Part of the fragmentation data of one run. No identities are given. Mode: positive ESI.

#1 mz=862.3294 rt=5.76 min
119.0853, 111; 212.9711, 33; 230.9819, 36; 266.9817, 18; 270.0416, 15; 278.9815, 15; 287.0440, 27; 288.0520, 16; 311.0440, 229; 312.0487, 25; 313.0599, 14; 321.0649, 16; 324.0511, 15; 325.0594, 28; 329.0545, 16; 334.9950, 19; 336.0030, 146; 337.0595, 36; 345.0156, 54; 349.0587, 23; 350.0547, 26; 353.0540, 27; 365.0536, 19; 367.0700, 21; 371.1158, 17; 374.0548, 45; 386.1033, 16; 387.1105, 19; 390.0691, 14; 392.0652, 999; 393.0680, 101; 397.0809, 35; 419.0914, 22; 448.1276, 898; 449.1307, 117; 531.1537, 37

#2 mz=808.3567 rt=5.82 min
119.0854, 10; 278.9818, 13; 334.9940, 20; 335.1169, 45; 336.0031, 124; 337.0067, 13; 345.0157, 45; 350.0552, 17; 374.0556, 32; 374.1035, 128; 375.1089, 21; 388.1195, 30; 390.0670, 25; 391.0688, 16; 392.0653, 999; 393.0681, 122; 399.2129, 13; 405.0848, 19; 406.0933, 85; 407.0970, 13; 415.1319, 18; 419.0907, 17; 419.1738, 38; 423.0968, 24; 437.1913, 15; 439.1795, 24; 442.1677, 11; 448.1279, 939; 449.1309, 142; 457.1901, 49; 458.1928, 11; 485.1482, 14; 528.1686, 22; 593.2399, 11; 611.2521, 132; 612.2549, 35

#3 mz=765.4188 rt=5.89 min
212.9713, 332; 226.9506, 77; 229.9978, 56; 230.9818, 388; 238.0029, 53; 252.2683, 39; 253.9976, 76; 270.0415, 125; 285.0287, 44; 286.0603, 514; 287.0425, 196; 288.0515, 139; 293.0563, 39; 295.0857, 44; 310.0592, 135; 311.0680, 563; 312.0756, 695; 313.0761, 49; 323.0680, 42; 324.0762, 145; 325.0585, 133; 336.0028, 152; 341.0786, 166; 345.0159, 51; 374.0549, 47; 392.0653, 999; 393.0678, 116; 448.1278, 721; 449.1312, 95; 507.2624, 220; 508.2696, 158; 520.2946, 50; 548.2908, 40; 550.3046, 40; 568.3152, 486; 569.3177, 98

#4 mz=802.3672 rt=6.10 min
86.0598, 15; 93.0695, 12; 212.9709, 11; 254.9819, 51; 272.9921, 23; 278.9823, 17; 294.2782, 27; 296.0086, 12; 329.0552, 10; 330.1263, 56; 331.1308, 10; 334.9943, 16; 336.0031, 133; 337.0051, 13; 345.0154, 50; 350.0544, 20; 363.0258, 10; 374.0550, 41; 390.0713, 13; 391.0631, 12; 392.0653, 999; 393.0682, 125; 419.0879, 18; 420.0953, 12; 446.1318, 10; 448.1278, 860; 449.1310, 111; 527.2314, 63; 528.2322, 11; 587.2516, 16

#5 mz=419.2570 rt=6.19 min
69.0698, 171; 81.0697, 192; 95.0853, 453; 99.0802, 405; 109.1009, 134; 135.0801, 194; 139.1115, 140; 157.1007, 229; 179.1427, 353; 185.1322, 148; 187.0750, 322; 189.0906, 124; 253.1216, 362; 261.1268, 176; 264.1139, 257; 278.1295, 132; 279.1373, 999; 289.1581, 171; 291.1372, 123; 292.1447, 135; 293.1527, 268; 304.1443, 185; 305.1527, 165; 307.1682, 399; 315.1724, 135; 317.1525, 189; 319.1680, 397; 331.1684, 172; 333.1836, 166; 345.1838, 145; 383.2210, 171; 386.2246, 144; 387.2141, 171; 401.2428, 121; 404.2328, 175; 419.2538, 922

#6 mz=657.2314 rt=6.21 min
278.9814, 15; 280.0497, 10; 334.9944, 17; 336.0030, 140; 345.0157, 48; 350.0546, 22; 363.0259, 12; 374.0549, 38; 391.0666, 16; 392.0652, 999; 393.0681, 97; 404.0639, 10; 405.0727, 16; 419.0882, 19; 431.0879, 12; 445.1045, 12; 448.1277, 904; 449.1307, 126; 460.1276, 45; 461.1343, 19; 657.2324, 32

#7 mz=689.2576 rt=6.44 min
154.0495, 26; 278.9814, 23; 334.9937, 20; 336.0029, 154; 337.0050, 11; 345.0156, 43; 348.0024, 145; 349.0056, 12; 350.0183, 70; 350.0563, 16; 374.0540, 44; 376.0705, 28; 377.0409, 10; 391.0657, 13; 392.0653, 970; 393.0682, 120; 404.0651, 232; 405.0721, 149; 406.0809, 89; 419.0869, 21; 431.0887, 35; 432.0936, 11; 436.0914, 162; 437.0914, 18; 445.1056, 23; 447.1356, 12; 448.1278, 999; 449.1309, 152; 460.1281, 168; 461.1346, 103; 462.1428, 48; 492.1541, 690; 493.1566, 116; 657.2349, 36

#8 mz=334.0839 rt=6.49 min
69.0698, 39; 71.0127, 42; 81.0698, 58; 95.0489, 20; 95.0852, 42; 107.0851, 28; 109.1010, 41; 119.0852, 25; 121.1009, 32; 123.0438, 20; 123.1161, 19; 135.1162, 23; 137.1322, 19; 151.0729, 29; 158.9734, 103; 163.1479, 27; 176.9839, 53; 177.1633, 36; 181.9892, 20; 205.1195, 107; 206.1229, 19; 223.1685, 27; 224.0370, 20; 247.2412, 20; 252.0302, 73; 257.0799, 19; 270.0415, 700; 271.0440, 45; 287.0553, 27; 288.0521, 791; 289.0550, 55; 293.0574, 999; 294.0604, 80; 311.0679, 240; 315.1943, 20; 334.0837, 396

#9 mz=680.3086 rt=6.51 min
100.1118, 44; 147.1164, 78; 152.1068, 46; 175.1476, 46; 187.1478, 57; 189.1271, 58; 270.0414, 98; 288.0518, 99; 336.0755, 112; 341.0908, 57; 364.0708, 138; 391.0541, 74; 392.0634, 43; 392.1382, 42; 406.0804, 51; 412.1557, 393; 413.1599, 59; 421.1406, 140; 438.1432, 206; 440.1876, 122; 442.2028, 104; 447.1171, 84; 448.1259, 83; 453.1832, 57; 463.1502, 60; 465.1305, 999; 466.1333, 133; 483.2054, 78; 485.2216, 61; 512.2086, 50; 609.2596, 681; 610.2628, 146; 637.2913, 205; 638.2949, 52; 662.2995, 49; 680.3085, 278

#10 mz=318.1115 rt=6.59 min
57.0698, 14; 60.0445, 147; 67.0539, 10; 69.0699, 24; 81.0698, 16; 83.0850, 12; 95.0485, 13; 95.0851, 19; 121.0645, 27; 121.1005, 13; 147.1160, 13; 161.0954, 10; 211.0632, 15; 229.0742, 36; 236.0573, 40; 254.0690, 117; 272.0799, 999; 273.0829, 58; 275.0702, 13; 277.0856, 72; 278.0498, 13; 282.2783, 34; 290.0905, 306; 291.0923, 19; 295.0956, 319; 296.0988, 27; 300.2896, 35; 313.1066, 47; 318.1133, 70

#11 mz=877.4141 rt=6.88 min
100.1116, 68; 187.1481, 96; 311.0424, 75; 336.0036, 122; 336.0763, 187; 364.0708, 288; 391.0509, 66; 392.0648, 807; 392.1369, 126; 393.0669, 98; 406.0803, 100; 412.1556, 309; 421.1397, 175; 435.0828, 79; 438.1430, 675; 439.1457, 87; 440.1878, 114; 442.2023, 109; 448.1273, 841; 449.1309, 170; 462.1447, 78; 465.1306, 999; 466.1325, 129; 483.2060, 251; 484.2097, 59; 605.2255, 118; 606.2360, 97; 607.2404, 168; 608.2550, 64; 609.2597, 733; 610.2620, 200; 637.2903, 250; 662.3000, 367; 663.3061, 82; 680.3087, 818; 681.3113, 242

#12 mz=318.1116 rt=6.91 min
57.0704, 11; 60.0445, 115; 69.0698, 21; 71.0857, 11; 81.0697, 21; 83.0856, 14; 93.0700, 15; 95.0851, 18; 107.0855, 16; 109.1013, 14; 121.0644, 18; 121.1011, 12; 135.0802, 23; 147.1167, 12; 161.0957, 12; 177.1269, 24; 211.0637, 24; 229.0737, 35; 236.0574, 35; 247.0841, 12; 254.0692, 109; 272.0799, 999; 273.0833, 62; 275.0700, 13; 276.2679, 33; 277.0860, 72; 282.2787, 29; 290.0904, 283; 291.0940, 23; 295.0956, 355; 296.0989, 26; 300.2890, 24; 313.1070, 40; 318.1123, 87

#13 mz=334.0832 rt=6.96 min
67.0540, 13; 69.0698, 30; 81.0696, 19; 93.0695, 13; 95.0487, 15; 95.0853, 30; 107.0851, 16; 109.1008, 18; 119.0853, 20; 121.1010, 20; 123.0439, 20; 133.1004, 17; 137.0956, 16; 149.1319, 13; 158.9735, 100; 161.0953, 12; 163.1111, 22; 176.9841, 40; 181.9897, 22; 224.0364, 13; 252.0299, 65; 257.0804, 26; 269.0442, 17; 270.0416, 636; 271.0441, 44; 287.0549, 41; 288.0521, 703; 289.0546, 60; 292.0616, 22; 293.0574, 999; 294.0603, 90; 310.0717, 17; 311.0679, 254; 312.0701, 23; 315.2291, 13; 334.0838, 480

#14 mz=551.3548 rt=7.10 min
57.0700, 6; 81.0697, 5; 86.0961, 21; 111.0413, 12; 124.9995, 9; 127.0362, 13; 135.0800, 8; 155.0676, 7; 171.0623, 13; 184.0729, 200; 184.1690, 42; 185.0767, 20; 199.0934, 14; 215.0888, 7; 271.1519, 6; 287.1447, 10; 425.2149, 9; 465.2446, 27; 551.3542, 999

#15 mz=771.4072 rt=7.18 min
81.0693, 16; 84.0806, 21; 180.1010, 12; 278.9815, 13; 281.0576, 136; 282.0633, 19; 299.0674, 19; 300.0764, 34; 306.2775, 24; 322.0858, 32; 324.0760, 34; 334.9950, 18; 336.0031, 149; 337.0042, 13; 337.0852, 43; 345.0160, 43; 350.0543, 22; 351.0991, 50; 352.1919, 49; 365.1168, 23; 368.3517, 12; 374.0540, 36; 377.2002, 95; 378.2039, 23; 391.0687, 17; 392.0652, 999; 393.0681, 122; 393.1456, 28; 419.0884, 18; 433.1777, 40; 448.1278, 767; 449.1304, 107; 487.2232, 53; 544.2956, 20; 574.3046, 437; 575.3070, 93

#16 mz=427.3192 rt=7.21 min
57.0700, 127; 69.0698, 594; 71.0490, 999; 71.0854, 83; 81.0697, 158; 83.0853, 209; 93.0696, 113; 95.0853, 206; 97.1009, 77; 105.0696, 123; 107.0852, 206; 109.1009, 134; 119.0852, 108; 121.1008, 147; 123.1165, 194; 131.0851, 87; 133.1008, 194; 135.1165, 113; 145.1008, 150; 147.1164, 182; 149.1320, 134; 159.1164, 96; 161.1321, 141; 173.0956, 129; 185.1320, 81; 191.1062, 147; 214.1069, 103; 217.1945, 123; 267.1736, 150; 283.1686, 104; 285.1841, 141; 339.2299, 80; 381.3145, 95; 391.2980, 215; 409.3100, 325; 427.3232, 600

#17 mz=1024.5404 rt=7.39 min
147.1163, 34; 175.1476, 34; 187.1473, 32; 189.1269, 32; 288.0524, 38; 336.0751, 57; 341.0915, 39; 364.0712, 85; 392.0654, 30; 392.1364, 37; 406.0812, 44; 412.1553, 338; 413.1613, 39; 421.1411, 101; 438.1429, 163; 440.1876, 111; 442.2023, 79; 447.1173, 69; 448.1259, 69; 453.1831, 49; 462.1440, 34; 463.1497, 61; 465.1305, 881; 466.1329, 77; 483.2045, 70; 485.2207, 68; 512.2087, 44; 591.2532, 34; 607.2479, 31; 609.2596, 999; 610.2629, 160; 637.2910, 302; 638.2944, 55; 662.3014, 55; 680.3083, 805; 681.3117, 142

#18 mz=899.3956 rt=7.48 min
147.1164, 60; 163.0234, 54; 189.1268, 54; 236.0889, 66; 288.0514, 49; 336.0750, 77; 341.0908, 68; 364.0706, 123; 392.0639, 61; 392.1378, 56; 406.0801, 49; 412.1555, 451; 413.1598, 60; 421.1407, 141; 438.1425, 243; 440.1878, 154; 442.2025, 128; 447.1179, 72; 448.1267, 80; 453.1826, 63; 463.1497, 67; 465.1304, 985; 466.1335, 116; 483.2051, 89; 484.2129, 60; 485.2218, 75; 512.2084, 65; 609.2595, 999; 610.2624, 194; 637.2907, 300; 638.2935, 63; 662.2993, 60; 680.3086, 743; 681.3115, 158; 702.2906, 51; 899.3827, 117

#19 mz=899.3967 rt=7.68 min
147.1164, 57; 163.0236, 43; 189.1270, 44; 236.0888, 56; 336.0759, 63; 341.0909, 56; 364.0702, 109; 391.0540, 42; 392.0633, 46; 406.0800, 51; 412.1555, 395; 413.1592, 59; 421.1404, 117; 438.1427, 237; 440.1876, 128; 442.2026, 106; 447.1185, 79; 448.1266, 79; 453.1826, 62; 463.1493, 64; 465.1303, 929; 466.1333, 115; 470.1978, 42; 483.2040, 87; 484.2116, 62; 485.2201, 80; 512.2078, 63; 609.2593, 999; 610.2624, 217; 637.2907, 290; 638.2953, 68; 662.2982, 54; 680.3083, 673; 681.3111, 155; 702.2913, 42; 899.3881, 117

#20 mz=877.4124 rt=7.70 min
100.1118, 72; 187.1477, 81; 232.0938, 120; 311.0430, 87; 336.0037, 102; 336.0754, 170; 364.0703, 306; 392.0650, 797; 392.1384, 139; 393.0679, 94; 406.0793, 122; 412.1555, 332; 420.1358, 89; 421.1404, 186; 435.0837, 105; 438.1432, 785; 439.1444, 82; 440.1888, 105; 442.2031, 89; 447.1123, 77; 448.1273, 852; 449.1312, 152; 462.1426, 72; 465.1305, 999; 466.1335, 147; 483.2059, 280; 512.2068, 69; 605.2291, 141; 607.2449, 195; 609.2594, 842; 610.2628, 175; 637.2910, 240; 662.2990, 428; 663.3004, 108; 680.3087, 962; 681.3112, 242

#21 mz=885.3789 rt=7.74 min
147.1165, 93; 163.0233, 89; 187.1475, 86; 189.1272, 95; 236.0892, 107; 350.0552, 109; 364.0704, 142; 392.0651, 83; 398.1409, 107; 407.1258, 117; 412.1555, 615; 413.1587, 110; 421.1420, 92; 424.1285, 228; 434.1121, 107; 438.1430, 185; 440.1879, 187; 442.2016, 115; 448.1255, 108; 451.1148, 838; 452.1182, 83; 453.1823, 88; 465.1306, 822; 466.1327, 102; 483.2068, 135; 595.2450, 999; 596.2484, 206; 609.2594, 802; 610.2611, 173; 623.2755, 314; 637.2902, 229; 666.2944, 722; 667.2955, 169; 680.3087, 649; 681.3137, 146; 885.3765, 266

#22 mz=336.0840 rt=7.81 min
67.0541, 35; 69.0697, 35; 81.0696, 57; 95.0488, 27; 95.0854, 50; 109.1009, 29; 121.1007, 32; 123.0437, 31; 163.1115, 43; 169.9739, 51; 187.9846, 87; 189.0051, 39; 197.9675, 30; 198.1118, 41; 211.0003, 85; 215.9796, 62; 224.9556, 27; 225.0412, 34; 229.9588, 999; 230.9615, 33; 233.9901, 160; 238.9709, 75; 238.9956, 293; 254.0311, 38; 257.0057, 107; 257.0799, 31; 271.0443, 41; 280.0222, 62; 289.0544, 40; 290.0528, 87; 294.0599, 61; 295.0577, 262; 296.0601, 27; 313.0684, 459; 314.0704, 42; 336.0844, 400

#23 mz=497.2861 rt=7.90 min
57.0700, 6; 67.0542, 7; 69.0697, 18; 71.0853, 8; 81.0696, 11; 83.0851, 11; 86.0962, 10; 89.0593, 9; 95.0850, 8; 97.1009, 9; 102.0545, 7; 104.1067, 12; 109.1004, 6; 114.0909, 7; 170.1172, 21; 182.1166, 10; 184.0728, 7; 194.1167, 14; 198.1120, 22; 210.1115, 6; 284.0405, 6; 412.1398, 8; 456.1662, 18; 474.1754, 13; 479.2712, 11; 497.2850, 999

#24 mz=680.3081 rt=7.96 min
147.1164, 86; 152.1066, 48; 175.1478, 59; 187.1478, 57; 189.1270, 61; 270.0416, 105; 288.0521, 102; 336.0756, 101; 341.0910, 64; 364.0706, 163; 391.0536, 71; 392.0631, 44; 392.1382, 54; 406.0798, 63; 412.1556, 419; 413.1608, 51; 421.1406, 144; 438.1429, 275; 440.1880, 136; 442.2030, 101; 447.1173, 122; 448.1267, 111; 453.1830, 45; 462.1424, 43; 463.1495, 60; 465.1306, 999; 466.1332, 131; 483.2053, 102; 485.2224, 78; 512.2083, 77; 609.2598, 915; 610.2630, 185; 637.2913, 282; 638.2939, 65; 662.2980, 56; 680.3087, 411

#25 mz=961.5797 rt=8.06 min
147.1166, 53; 187.1477, 39; 189.1265, 38; 270.0414, 39; 288.0516, 40; 336.0758, 60; 341.0907, 39; 364.0704, 98; 391.0530, 33; 392.0640, 32; 392.1375, 36; 406.0807, 37; 412.1554, 344; 413.1593, 47; 421.1407, 96; 438.1429, 187; 440.1877, 106; 442.2030, 77; 447.1173, 68; 448.1270, 62; 453.1826, 45; 462.1433, 33; 463.1489, 66; 465.1304, 840; 466.1334, 88; 483.2044, 72; 485.2222, 59; 512.2066, 58; 609.2595, 999; 610.2622, 166; 619.2810, 32; 637.2911, 273; 638.2938, 58; 662.2994, 61; 680.3086, 804; 681.3115, 142

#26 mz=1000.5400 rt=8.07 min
234.9531, 39; 236.0886, 30; 248.9685, 19; 252.9635, 32; 274.9844, 19; 291.0154, 51; 305.0302, 51; 309.0259, 19; 321.0250, 16; 329.0672, 39; 345.0610, 18; 358.0701, 17; 411.0716, 27; 434.2649, 22; 435.1459, 22; 452.2754, 59; 465.1289, 41; 479.2080, 15; 485.1613, 16; 487.1766, 87; 489.1925, 174; 490.1967, 24; 507.2029, 243; 508.2061, 36; 521.1826, 32; 524.2213, 15; 525.2132, 999; 526.2164, 126; 539.1926, 20; 562.2205, 17; 566.2391, 49; 609.2589, 25; 680.3079, 15; 703.2983, 24; 759.4467, 21; 1000.5316, 20

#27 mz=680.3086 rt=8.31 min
147.1164, 73; 152.1067, 45; 175.1475, 50; 187.1476, 62; 189.1267, 54; 270.0415, 110; 288.0521, 110; 336.0756, 99; 341.0909, 56; 364.0703, 163; 391.0533, 68; 392.0636, 44; 392.1372, 55; 394.1446, 49; 406.0804, 56; 412.1555, 410; 413.1595, 55; 421.1404, 148; 438.1429, 283; 440.1876, 132; 442.2028, 113; 447.1172, 130; 448.1266, 117; 453.1826, 43; 463.1501, 59; 465.1305, 999; 466.1335, 132; 483.2055, 118; 485.2208, 96; 512.2075, 73; 609.2594, 929; 610.2625, 205; 637.2911, 289; 638.2947, 62; 662.2988, 72; 680.3085, 444

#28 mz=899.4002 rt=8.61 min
184.0729, 54; 396.1232, 39; 398.1404, 125; 399.1442, 38; 412.1565, 218; 413.1613, 56; 416.1509, 43; 430.1703, 41; 438.1417, 66; 440.1887, 52; 451.1139, 41; 453.1828, 40; 465.1306, 272; 470.1973, 142; 471.2037, 47; 483.2058, 46; 484.2133, 140; 485.2188, 65; 487.2010, 65; 488.2078, 94; 501.2183, 56; 502.2231, 96; 511.2234, 54; 525.2396, 55; 609.2595, 336; 610.2623, 67; 637.2912, 93; 680.3087, 264; 681.3108, 54; 683.2946, 63; 755.3681, 38; 827.4261, 135; 828.4291, 93; 855.4570, 51; 856.4619, 36; 899.3951, 999

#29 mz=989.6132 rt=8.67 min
147.1165, 34; 175.1474, 29; 187.1474, 33; 189.1267, 35; 288.0529, 34; 336.0759, 47; 341.0926, 33; 364.0707, 63; 391.0525, 28; 392.1390, 29; 406.0805, 37; 412.1555, 303; 413.1603, 34; 421.1409, 103; 438.1427, 160; 440.1873, 87; 442.2043, 64; 447.1169, 48; 448.1266, 57; 453.1813, 72; 462.1510, 30; 463.1507, 60; 465.1306, 766; 466.1336, 76; 483.2043, 63; 485.2222, 56; 512.2087, 45; 591.2543, 27; 608.2593, 29; 609.2594, 999; 610.2622, 136; 637.2909, 290; 638.2951, 48; 662.2991, 63; 680.3087, 917; 681.3122, 143

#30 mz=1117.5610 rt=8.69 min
163.0236, 78; 236.0883, 92; 398.1406, 85; 410.1398, 140; 412.1555, 781; 412.2799, 115; 413.1596, 122; 430.1663, 243; 440.1871, 139; 451.1137, 128; 453.1829, 100; 465.1303, 210; 483.2049, 135; 484.2128, 910; 485.2185, 169; 501.2162, 270; 502.2232, 570; 503.2273, 92; 525.2398, 356; 595.2425, 131; 596.2499, 100; 607.2448, 131; 609.2918, 115; 623.2745, 80; 697.3112, 247; 769.3822, 232; 823.4319, 106; 827.4283, 117; 841.4398, 527; 842.4452, 147; 869.4720, 200; 894.4786, 88; 898.4747, 186; 912.4907, 999; 913.4937, 349; 1117.5625, 832

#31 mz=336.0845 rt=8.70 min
67.0542, 32; 69.0698, 24; 81.0697, 41; 83.0852, 16; 93.0697, 20; 95.0492, 16; 95.0853, 49; 109.1010, 32; 121.1008, 29; 123.0436, 22; 139.1113, 17; 163.1113, 30; 169.9740, 51; 187.9847, 84; 197.9677, 33; 198.1123, 36; 211.0005, 109; 215.9796, 62; 229.9588, 999; 230.9618, 39; 233.9901, 148; 238.9954, 327; 239.9989, 19; 254.0317, 38; 257.0059, 102; 257.0799, 21; 267.1372, 17; 272.0424, 19; 280.0221, 91; 290.0524, 78; 294.0580, 18; 295.0573, 240; 296.0594, 20; 313.0684, 404; 314.0708, 38; 336.0842, 444

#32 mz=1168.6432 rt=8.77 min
412.1578, 6; 413.1607, 5; 465.1317, 16; 466.1328, 8; 609.2592, 13; 610.2617, 14; 680.3061, 14; 681.3115, 15; 693.3339, 15; 694.3409, 9; 971.7502, 6; 977.4816, 13; 978.4817, 10; 1168.6377, 999

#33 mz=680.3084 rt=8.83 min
100.1118, 38; 147.1165, 73; 152.1065, 48; 175.1477, 56; 187.1475, 39; 189.1269, 64; 270.0416, 109; 288.0521, 108; 336.0755, 110; 341.0905, 48; 364.0708, 131; 391.0544, 85; 392.0630, 39; 392.1382, 43; 394.1449, 43; 406.0802, 51; 412.1556, 369; 413.1595, 48; 421.1407, 129; 438.1428, 167; 440.1880, 117; 442.2033, 95; 447.1181, 124; 448.1259, 56; 453.1831, 39; 463.1502, 51; 465.1304, 999; 466.1336, 117; 483.2052, 61; 485.2220, 46; 512.2073, 51; 609.2595, 541; 610.2620, 107; 637.2908, 168; 638.2962, 35; 680.3085, 189

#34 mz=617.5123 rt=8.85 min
55.0544, 186; 57.0700, 134; 67.0542, 592; 69.0698, 398; 71.0855, 107; 79.0540, 161; 81.0697, 905; 83.0853, 370; 93.0697, 369; 95.0853, 929; 97.1009, 250; 105.0696, 142; 107.0853, 317; 109.1009, 520; 119.0853, 157; 121.1009, 444; 123.1165, 303; 131.0851, 144; 133.1009, 177; 135.1165, 396; 137.1322, 129; 145.1009, 125; 147.1165, 155; 149.1322, 246; 159.1163, 121; 161.1322, 133; 163.1476, 129; 173.1319, 148; 187.1477, 125; 243.2104, 109; 261.2205, 465; 335.2569, 329; 339.2878, 514; 525.4643, 101; 599.5018, 246; 617.5186, 999

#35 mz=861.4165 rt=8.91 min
100.1120, 92; 184.0729, 163; 217.1944, 41; 287.0435, 48; 293.0298, 42; 295.0732, 61; 300.0759, 64; 311.0432, 118; 336.0070, 48; 336.0751, 264; 337.0792, 43; 352.1447, 44; 363.0617, 82; 364.0705, 317; 391.0995, 77; 392.0651, 357; 392.1379, 156; 405.1016, 68; 420.0887, 157; 420.1364, 48; 438.1434, 999; 439.1456, 100; 447.1218, 49; 448.1277, 631; 449.1323, 104; 465.1308, 519; 466.1324, 54; 467.2121, 54; 476.1587, 190; 499.2002, 239; 540.2253, 46; 565.1980, 53; 607.2451, 361; 608.2485, 86; 621.2595, 100; 664.3139, 172

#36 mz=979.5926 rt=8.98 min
81.0697, 5; 185.0417, 8; 203.0521, 19; 259.0781, 20; 306.2781, 28; 307.2809, 5; 347.0934, 26; 365.1041, 54; 375.2495, 5; 421.1302, 28; 537.3021, 371; 538.3054, 54; 575.5011, 7; 699.3529, 453; 700.3561, 84; 760.3693, 5; 817.5399, 53; 818.5449, 15; 979.5925, 999

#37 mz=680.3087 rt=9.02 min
147.1164, 74; 152.1066, 49; 175.1476, 49; 187.1475, 49; 189.1271, 67; 270.0416, 112; 288.0519, 104; 336.0754, 99; 341.0912, 59; 364.0705, 147; 391.0572, 79; 392.0638, 50; 392.1380, 52; 394.1447, 48; 406.0804, 53; 412.1558, 408; 413.1605, 58; 421.1406, 157; 438.1429, 224; 440.1880, 135; 442.2029, 103; 447.1177, 138; 448.1267, 93; 453.1831, 47; 463.1499, 61; 465.1305, 999; 466.1336, 126; 483.2054, 96; 485.2215, 77; 512.2094, 64; 609.2597, 866; 610.2627, 157; 637.2911, 256; 638.2956, 55; 662.2987, 47; 680.3087, 360

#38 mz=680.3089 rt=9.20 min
100.1118, 49; 147.1165, 71; 152.1066, 44; 175.1476, 56; 189.1270, 58; 270.0416, 96; 288.0520, 98; 336.0753, 98; 341.0908, 56; 364.0709, 142; 391.0535, 69; 392.0625, 40; 392.1378, 47; 394.1449, 45; 406.0799, 53; 412.1557, 378; 413.1605, 49; 421.1408, 151; 438.1432, 230; 440.1883, 119; 442.2030, 104; 447.1172, 110; 448.1263, 84; 453.1828, 47; 463.1492, 58; 465.1306, 999; 466.1336, 119; 483.2052, 89; 485.2220, 74; 512.2084, 64; 609.2597, 817; 610.2630, 159; 637.2913, 271; 638.2953, 52; 662.2986, 51; 680.3087, 372

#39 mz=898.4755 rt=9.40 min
270.0417, 129; 394.1059, 141; 396.1239, 247; 398.1401, 907; 398.2658, 138; 399.1440, 140; 410.1415, 238; 412.1571, 839; 412.2805, 134; 413.1617, 136; 416.1509, 352; 430.1694, 265; 439.1671, 143; 440.1884, 172; 451.1143, 281; 465.1308, 144; 469.1890, 151; 470.1974, 986; 471.2037, 203; 483.2075, 131; 484.2133, 908; 485.2192, 187; 487.2005, 396; 488.2078, 620; 501.2175, 345; 502.2235, 535; 511.2241, 407; 525.2398, 413; 593.2281, 191; 595.2833, 187; 683.2958, 391; 755.3677, 288; 827.4263, 916; 828.4295, 310; 855.4573, 317; 898.4755, 999

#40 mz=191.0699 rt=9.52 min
174.0545, 145; 191.0698, 999

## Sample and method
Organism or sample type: Alternaria
MS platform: Q Exactive
Preparation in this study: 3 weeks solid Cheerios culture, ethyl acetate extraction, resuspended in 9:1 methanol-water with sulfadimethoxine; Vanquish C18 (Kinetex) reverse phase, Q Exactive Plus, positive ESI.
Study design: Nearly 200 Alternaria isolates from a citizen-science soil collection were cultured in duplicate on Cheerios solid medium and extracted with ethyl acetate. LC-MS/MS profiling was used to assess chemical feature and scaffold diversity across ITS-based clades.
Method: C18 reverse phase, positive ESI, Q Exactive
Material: fungal culture extract
Extract: ethyl acetate
Time: 3 weeks
Study: Chemical and Genetic Fungal Diversity
Keywords: LCMS, ALTERNARIA
